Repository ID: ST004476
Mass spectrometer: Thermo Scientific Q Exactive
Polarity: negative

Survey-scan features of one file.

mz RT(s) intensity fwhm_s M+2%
225.994 68 8.3e4 9 -
74.990 68 3.7e5 5 -
205.160 68 3.5e5 5 -
543.082 68 3.5e5 5 -
667.532 68 2.7e5 5 -
463.095 68 2.7e5 4 -
507.030 68 2.7e5 5 -
167.020 68 2.6e5 4 -
221.155 68 2.6e5 5 -
443.247 68 2.5e5 4 -
376.271 68 2.4e5 6 -
507.085 68 2.0e5 5 -
581.049 68 1.8e5 4 -
91.957 68 1.7e5 5 -
372.275 68 1.7e5 5 -
329.270 68 1.6e5 5 -
865.502 68 1.5e5 5 -
523.062 68 1.5e5 3 -
237.950 68 1.3e5 9 -
226.062 68 1.3e5 5 -
557.098 68 1.3e5 2 -
349.055 68 1.3e5 5 -
462.963 68 1.2e5 3 -
621.110 68 1.1e5 3 -
352.213 68 1.1e5 3 -
419.301 68 7.4e4 3 -
145.971 68 7.3e4 6 -
461.348 69 3.4e5 4 -
479.069 69 3.4e5 4 -
293.179 69 3.4e5 4 -
301.166 69 3.3e5 4 -
247.170 69 2.4e5 5 -
434.275 69 2.3e5 3 -
417.595 69 2.2e5 5 -
493.085 69 1.7e5 3 -
413.197 69 1.6e5 3 -
243.053 69 1.6e5 6 -
317.072 69 1.6e5 5 -
435.045 69 1.5e5 3 -
451.092 69 1.4e5 5 -
